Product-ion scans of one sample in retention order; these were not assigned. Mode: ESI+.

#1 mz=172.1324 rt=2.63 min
strong (>30%): 172.1293
medium (5-30%): 93.0728 95.0782 109.1000 110.0844 110.1040 125.0794 137.0925 143.1075 153.0340 153.0962 155.1022
weak (<5%): 107.0898 111.0671

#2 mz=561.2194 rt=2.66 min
strong (>30%): 387.1309
medium (5-30%): 213.0437 231.0538 249.0619 337.1040 388.1342 405.1431
weak (<5%): 172.1602 187.1413 195.0337 212.9769 248.1142 250.0720 289.0590 302.1766 311.1433 337.0638 384.1736 386.1484 387.0370 388.0721 389.1191 390.1333 403.1374 404.1266 406.1196 559.3251

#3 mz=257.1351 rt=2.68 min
strong (>30%): 257.1342
weak (<5%): 99.0435 118.0804 121.0538 160.0782 163.0731 164.1220 167.1203 168.1367 177.0954 184.1336 187.0759 197.0657 203.0952 205.1450 210.0870 212.0716 212.1346 213.1125 213.2097 221.1193 222.0979 223.0741 223.0985 235.0357 239.1246 249.0634 255.1185

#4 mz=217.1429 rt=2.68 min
strong (>30%): 217.1466
medium (5-30%): 97.0942 125.0919 131.0603 135.0811 137.0777 142.1245 153.0954 163.0726 163.1123 167.0529 171.1220 172.1481 173.1153 180.0959 183.0571 190.1205 197.0008 198.0830 198.1114 198.1596 199.1923 201.1073
weak (<5%): 113.0177 165.0988 212.1911

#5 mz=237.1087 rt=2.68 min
strong (>30%): 237.1077
medium (5-30%): 79.0554 107.0834 143.1067 149.0817 161.0383 163.0667 163.1039 170.1065 176.0798 178.0261 183.0912 184.0049 185.0679 192.0325 197.0712 213.0406 215.0271 218.1397 219.1013 221.1700
weak (<5%): 97.1037 118.0628 169.1284 181.0999 193.0539 221.0943 221.1385

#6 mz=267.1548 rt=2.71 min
strong (>30%): 249.1105 267.1532
medium (5-30%): 97.1052 121.0657 135.1201 139.1075 154.0501 155.0381 161.0610 165.0898 171.0242 173.0402 187.0705 191.0786 193.9348 204.0678 204.0902 205.0878 218.0948 231.1141 235.0481 235.0868 248.1409 249.1537 250.1129 251.1559 255.7243 265.0974

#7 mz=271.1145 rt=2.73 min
strong (>30%): 271.1118
medium (5-30%): 141.0912 199.0624 209.1090 253.1148 253.1517 255.1191
weak (<5%): 81.0671 84.0816 97.0540 98.9988 105.0345 153.0518 167.1032 174.0747 178.0986 185.0394 195.0069 227.1256 233.0377 233.1634 234.0753 247.0382 252.1760 254.1481 254.1798 269.1351 269.1845

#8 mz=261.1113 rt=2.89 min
strong (>30%): 189.1115 227.1276 245.1369 261.1089
medium (5-30%): 125.0985 171.0998
weak (<5%): 107.0870 109.1029 127.0481 133.0960 142.0839 151.1114 155.1002 160.9742 166.1273 172.1149 177.0536 196.1052 198.1812 199.1300 209.1124 214.1075 242.1355 242.1715 242.2027 243.1219 259.0851 259.2061

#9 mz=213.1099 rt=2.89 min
strong (>30%): 99.0781 150.0596 213.1075
medium (5-30%): 83.0802 98.0352 98.0934 107.0815 110.1077 119.0724 124.0698 135.1159 148.0523 149.0474 151.1122 154.0215 155.1160 168.1345 170.1507 176.1230 177.0823 181.0848 189.0416 194.0784 194.1201 195.1022 196.1910 197.1256 198.1480

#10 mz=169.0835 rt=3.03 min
strong (>30%): 169.0820
medium (5-30%): 95.0844 99.0443 106.0366 106.0688 107.0835 109.0980 110.1122 123.1176 125.0997 135.1185 141.0550 143.9963 151.1190 152.1172 165.0117

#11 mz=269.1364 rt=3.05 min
strong (>30%): 269.1348
medium (5-30%): 155.1174 227.2074 267.1560
weak (<5%): 100.0638 107.0517 109.0280 110.0640 112.1107 123.0396 125.0951 127.0757 129.0575 139.0383 170.0300 210.0468 210.1243 223.1715 224.1858 227.1607 233.1371 250.9980 251.1063 251.1348 251.1638 251.2010 252.0747 267.2160

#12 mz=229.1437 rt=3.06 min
strong (>30%): 229.1428
medium (5-30%): 85.0465 93.0693 109.1011 122.0614 125.0999 142.1232 153.0898 155.1034 157.1315 159.0188 167.0990 169.0843 173.1141 177.1302 184.1735 187.0334 190.0795 193.0381 193.1132 193.1586 194.1304 195.1027 207.0427 209.0437 211.0933 217.0631 227.1993

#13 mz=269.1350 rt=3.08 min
strong (>30%): 269.1357
weak (<5%): 99.0390 110.0535 115.0532 138.0913 153.0663 161.0676 163.1485 179.1111 196.1387 206.1756 210.1182 227.2034 232.1355 233.0350 233.1192 234.1204 235.1211 245.0619 250.0938 250.1419 250.1665 251.1211 252.0728 252.1839 263.0729 267.1563 267.1957

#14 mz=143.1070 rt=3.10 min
strong (>30%): 97.1031 125.0982 143.1041
medium (5-30%): 96.0895 98.1057 107.0902 108.0854 125.0686 126.0996
weak (<5%): 84.0898 125.1643

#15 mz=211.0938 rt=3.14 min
strong (>30%): 211.0930
medium (5-30%): 105.0334 149.0571
weak (<5%): 98.9856 107.0579 115.1127 127.1087 138.0859 141.0977 147.0770 150.0504 154.0447 161.9801 164.1065 178.0596 182.1587 193.1268 194.1600 195.1279 197.0137 209.1145

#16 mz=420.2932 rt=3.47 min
strong (>30%): 420.2929
medium (5-30%): 196.1322 229.1453 233.0776 249.1435
weak (<5%): 155.1094 158.1199 160.1376 172.1097 173.1214 194.1532 196.1046 202.1117 230.1436 243.0650 245.1423 270.1777 275.1941 288.1541 306.1949 367.2542 400.2470 401.1828 402.2652 403.1740 404.2376 418.2616 418.2850

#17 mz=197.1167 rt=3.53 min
strong (>30%): 179.1016 197.1145
medium (5-30%): 99.0116 109.0246 121.0673 127.1248 133.0996 136.0787 139.0770 143.0518 151.1052 161.0933 178.1256 180.0997

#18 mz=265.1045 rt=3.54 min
strong (>30%): 265.1052
medium (5-30%): 91.0543 107.0901 247.1419
weak (<5%): 97.0693 105.0343 121.0911 143.0484 150.1859 159.0767 161.0905 169.0950 173.1355 175.1549 187.0758 192.0309 192.0656 205.1123 218.1291 223.1309 229.1125 231.0934 231.1329 231.1864 245.0594 246.0960 247.0873 263.1284

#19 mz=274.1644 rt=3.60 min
strong (>30%): 217.1433 272.1661 274.1636
medium (5-30%): 95.0870 105.0330 109.1026 111.0089 113.0620 126.1305 132.0997 156.1021 161.1056 163.1159 166.1116 177.0899 177.1309 183.0625 193.0027 197.1348 201.0813 202.1938 213.1654 226.1765 229.1693 237.1562 255.1688 257.1435 258.1970

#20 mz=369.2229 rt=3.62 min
strong (>30%): 367.2115 367.2596 369.2235
medium (5-30%): 245.1119 349.2460 350.2060 352.1725 352.2166 367.1516
weak (<5%): 123.1213 149.1241 172.1343 193.0925 195.1060 199.1530 200.1638 206.1017 211.1344 262.1539 275.2053 296.0904 317.1776 331.1537 332.2398 333.1983 349.1880 351.2181 353.2227

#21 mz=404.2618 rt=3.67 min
strong (>30%): 118.0494 404.2639
medium (5-30%): 118.0271 172.1345 211.1331 218.1408 249.1028 386.2455 402.2437 402.2844
weak (<5%): 140.1057 144.1427 173.1150 188.1087 189.0780 194.1532 200.1558 214.1451 224.1569 226.1413 286.1555 290.1550 311.2245 384.2399 385.2211 385.2591 402.1298 402.1915

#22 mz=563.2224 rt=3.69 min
strong (>30%): 337.1027
medium (5-30%): 249.1088 338.1094 365.1351
weak (<5%): 249.1419 250.1161 337.1648 339.1043 339.1792 560.3428

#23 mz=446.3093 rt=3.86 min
strong (>30%): 160.0969 444.2963 446.3098
medium (5-30%): 161.0986 173.1194 211.1291 233.0741 260.1842 311.2278 332.1951 426.2727 428.3069 444.2404
weak (<5%): 101.0630 132.1060 142.0808 221.1552 230.1794 238.1447 242.1640 258.1680 293.2154 330.1938 331.1859 333.2084 428.2802 429.2288 430.2302

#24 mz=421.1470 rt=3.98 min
strong (>30%): 421.1459
medium (5-30%): 229.1417 269.1718 403.2395 419.2979 419.3225
weak (<5%): 133.0551 156.1373 163.1251 173.1196 177.1254 182.1065 184.1385 189.1148 233.0771 257.1155 287.1003 303.1587 305.1660 334.1951 367.2462 369.2706 376.2238 385.1997 403.2797 406.2097 419.1698 419.2305

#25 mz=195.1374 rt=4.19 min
strong (>30%): 195.1348
medium (5-30%): 81.0683 93.0702 94.0706 95.0889 97.0658 105.0707 106.0480 107.0891 117.0675 119.0600 121.0988 123.1071 130.0766 133.1021 134.1073 135.1148 149.1310 159.1140 167.1148 167.1427 177.1042 177.1325 177.1577 178.0767
weak (<5%): 79.0526 176.1406 178.1785

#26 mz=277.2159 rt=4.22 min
strong (>30%): 91.0511 93.0686 95.0830 105.0665 110.1082 121.0656 135.1154 136.0920 148.1203 157.0765 167.1055 173.1327 175.1430 179.1413 215.1674 231.1584 232.2153 233.1001 233.1331 235.1658 247.0443 257.1154 257.1962 259.1760 259.2065 260.2035 275.1623 275.1942

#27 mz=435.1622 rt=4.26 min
strong (>30%): 227.1256 245.1380 435.1620
medium (5-30%): 125.0952 171.0984 189.1156 227.0940 228.1259 235.1343 236.1335 245.0820 246.1417 263.1700 290.2122 317.1419 377.1342 397.2245 398.2255 415.2335 416.2332 433.1624 433.2169 433.2396
weak (<5%): 163.0785 175.1056 233.0772 277.1754 416.2989

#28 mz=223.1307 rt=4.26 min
strong (>30%): 98.0653 105.0693 107.0372 123.0809 125.0596 141.9542 145.0569 161.0905 171.0725 171.1153 176.0732 177.1249 205.1248 207.0931 207.1248 211.0549 215.9892

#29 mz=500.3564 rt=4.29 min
strong (>30%): 261.1077 500.3584
medium (5-30%): 125.1012 156.1331 172.1348 214.1459 216.1599 259.0948 260.0950 293.2150 296.2046 298.2193 298.2394 386.2512 481.2830 482.3445 483.3015 483.3498 497.2003 497.2645 497.3147 498.1938 498.2336 498.2988 498.3449
weak (<5%): 196.1379 298.1879 328.2521

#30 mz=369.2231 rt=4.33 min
strong (>30%): 367.2103 369.2239
medium (5-30%): 195.0993 209.1161 210.1201 236.1342 251.1278 254.1328 272.1474 277.2191 281.1400 311.2209 351.2512
weak (<5%): 93.0723 163.1169 189.1174 195.1320 207.0988 221.1164 235.1315 252.1650 255.1446 278.2212 282.1383 309.1559 335.2198 349.1801 352.2623

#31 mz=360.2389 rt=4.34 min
strong (>30%): 105.0684 137.0982 163.0757 170.1184 172.1336 184.1694 194.1551 198.1806 291.1845 341.2002 342.2013 342.2698 358.2278 358.2933
medium (5-30%): 105.0251 164.0827 185.1767 186.1483 188.1284 200.1259 213.1500 226.1550 309.2123 323.2612 324.2082 340.2813 341.1551 342.2488

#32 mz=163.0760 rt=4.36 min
strong (>30%): 163.0775
medium (5-30%): 93.0596 105.0351

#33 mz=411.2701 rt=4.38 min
strong (>30%): 411.2713
medium (5-30%): 123.1147 179.1245 189.1093 226.1788 227.1852 257.1874 277.2074 293.2080 295.2245 409.1880 409.2542
weak (<5%): 91.0588 164.0726 165.1393 169.0566 179.8694 192.1320 195.1398 226.1317 228.1959 237.1071 259.1432 285.0705 299.1969 376.2152 393.2325 393.2662

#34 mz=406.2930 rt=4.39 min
strong (>30%): 406.2943
medium (5-30%): 137.0459 274.2169 292.2261 315.1940 387.2383 388.2480 388.2855
weak (<5%): 99.0834 102.0497 144.0793 226.1452 227.0957 228.1291 253.1437 275.2193 277.2233 285.1011 291.2060 293.2187 295.2211 316.1861 317.2072 353.2762 371.2523 386.2294 389.2882 404.2523

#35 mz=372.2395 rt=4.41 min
strong (>30%): 216.1211 354.2289 370.2245
medium (5-30%): 123.0676 125.0959 152.1107 168.1366 170.1211 172.1324 182.1221 184.1362 189.1188 198.1119 199.1090 202.1442 213.1532 217.1233 228.1611 274.1678 277.2188 293.2034 309.1978 339.1749 352.2539 353.2175 353.2725 355.2288 356.2566

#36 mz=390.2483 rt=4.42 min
strong (>30%): 118.0504 390.2501
medium (5-30%): 100.0423 112.0341 130.0536 139.1127 143.1102 211.1251 311.2257 371.2192 388.3059
weak (<5%): 84.0317 97.0700 100.0258 172.1317 173.1138 179.0516 191.1125 232.1441 235.1366 245.0691 273.1617 279.2064 352.2829 371.2458 373.2293 374.2162 388.2411

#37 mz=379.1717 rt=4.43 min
strong (>30%): 121.0618 332.1426 335.1870 346.1591 359.2664 377.1938 377.2228
medium (5-30%): 99.0309 127.0691 157.0531 165.1370 173.0995 185.1203 187.1538 193.1231 195.1304 211.0845 218.1166 226.1317 227.0323 245.1985 283.9905 300.0432 333.2001 334.1136 334.1964 363.2329 377.1516

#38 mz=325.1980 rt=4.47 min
strong (>30%): 91.0524 95.0534 95.0862 121.0965 152.0693 167.1042 179.1108 180.0892 185.1196 189.1109 189.1555 225.1440 237.1079 252.2070 253.1567 265.1887 271.1678 273.1749 289.1703 290.1797 291.1922 306.1754 307.1911 308.1761 309.2068 323.1776 323.2333 323.2720

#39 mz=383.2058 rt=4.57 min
strong (>30%): 381.1939 381.2239 383.2058
medium (5-30%): 171.0954 177.1202 189.1105 195.1007 196.1707 241.1046 275.2001 277.2083 293.2154 295.2302 335.2260 349.2018 349.2373 367.1953 367.2440
weak (<5%): 151.1180 167.1757 198.1887 207.1039 211.0848 226.1456 236.1382 363.2052 364.1602 381.2945

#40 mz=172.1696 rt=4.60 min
strong (>30%): 97.1040 172.1726
medium (5-30%): 83.0831 107.0859 109.0959 111.0804 116.1038 127.1016 129.0763 148.9652 155.1127

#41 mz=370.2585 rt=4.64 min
strong (>30%): 279.2274 353.2683 368.2420 370.2583
medium (5-30%): 127.1078 180.1366 182.0852 193.1137 213.1689 233.2234 243.2065 254.1313 261.2232 277.2122 334.2291 350.2360 351.2213 352.2353 354.2755 355.2616
weak (<5%): 97.0643 166.1186 171.0619 189.1102 211.1342 227.1253 262.2152 293.2051

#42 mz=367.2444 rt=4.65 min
strong (>30%): 365.1353 367.2452
medium (5-30%): 195.1010 223.0967 275.2035 349.2376 351.2151 351.2490 365.1920 365.2392
weak (<5%): 91.0529 125.0918 161.0935 163.1117 173.1030 177.1282 181.0831 193.0801 207.0993 213.1175 231.1272 249.1053 250.1126 251.1281 276.1986 277.2007 350.2093 350.2462

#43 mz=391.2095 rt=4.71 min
strong (>30%): 95.0453 96.0915 111.0444 149.0257 153.0110 157.1198 169.1498 170.1458 179.1394 199.1870 206.1570 211.1100 242.1153 243.0525 267.1696 275.1617 295.2183 325.1846 329.2017 348.2052 363.2109 371.1931 373.2022 373.2278 374.2666 375.2120 389.0810 389.1605

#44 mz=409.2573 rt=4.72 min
strong (>30%): 409.2586
medium (5-30%): 407.2113 407.2470
weak (<5%): 91.0482 165.0670 179.1133 225.1210 256.1642 271.0860 277.2144 279.2271 284.1091 293.2408 317.2126 347.2066 372.2543 373.1670 375.2271 387.1705 389.2576 390.2624 391.1856 391.2346 391.2605 392.2369 392.2625 393.2712 407.1567

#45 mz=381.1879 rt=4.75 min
strong (>30%): 379.1781 381.1858
medium (5-30%): 148.0621 193.1755 194.1211 195.0976 200.1609 211.0921 237.1114 283.0676 291.2047 302.2400 335.2202 344.2320 345.1754 362.2359 364.2270 365.0961 365.2059 366.2420 379.1061 379.2533
weak (<5%): 126.1075 130.0500 182.0837 284.1000 303.2267 378.2217

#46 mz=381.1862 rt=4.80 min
strong (>30%): 379.2014 381.1907
medium (5-30%): 130.0532 148.0586 211.0912 347.2147 365.2262 379.2430
weak (<5%): 95.0643 155.0364 155.1055 159.0736 170.1452 194.1099 195.0955 196.1749 207.1367 212.0995 218.1966 221.1235 236.2037 243.1144 245.0917 289.1810 318.2365 361.2364 362.2121 364.2252

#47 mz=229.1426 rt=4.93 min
strong (>30%): 229.1404
medium (5-30%): 103.0396 107.0860 109.0980 133.0903 159.1188 171.1072 182.1189 210.1161 210.1970 227.1463

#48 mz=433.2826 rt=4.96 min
strong (>30%): 137.0459 433.2768
medium (5-30%): 415.2444 415.2720
weak (<5%): 97.0556 107.0924 123.1205 125.0869 151.0977 155.0152 159.0977 184.0729 197.1171 201.1690 217.0829 244.1555 251.0791 270.1500 274.1640 279.2281 294.1926 331.2356 399.2565 414.2638 416.2607 417.2590 431.2353 431.3149

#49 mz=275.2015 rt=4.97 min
strong (>30%): 82.0669 93.0714 95.0874 99.0800 100.0764 107.0510 107.0660 109.0982 121.1085 147.0871 159.1041 161.0964 161.1215 175.0971 175.1548 177.1315 183.1029 183.1189 189.1059 190.1634 191.1164 197.1895 215.0175 228.1828 229.2137 240.1570 257.1389 259.1913

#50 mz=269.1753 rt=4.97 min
strong (>30%): 93.0725 159.1216 177.1261 178.1341 251.1975
medium (5-30%): 91.0159 95.0902 97.0613 121.1011 125.1068 149.1342 155.1092 160.1214 163.1128 166.1332 167.1138 175.1082 179.1435 187.1529 192.1906 195.1372 224.1847 233.1597 235.1626 247.0863 252.1431 253.1869 267.0134

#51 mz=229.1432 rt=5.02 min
strong (>30%): 229.1428
medium (5-30%): 95.0898 109.0985 131.0891 149.0478 155.0496 164.1083 165.1351 171.0785 173.1146 193.0840 193.1119 210.1121 211.1330 211.1631

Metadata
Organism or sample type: Homo sapiens
Acquired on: maXis
Method: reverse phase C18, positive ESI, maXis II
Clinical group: deceased
Treatment: decomposition of donor body outdoors
Material: skin swab
Extract: 80% methanol
Project: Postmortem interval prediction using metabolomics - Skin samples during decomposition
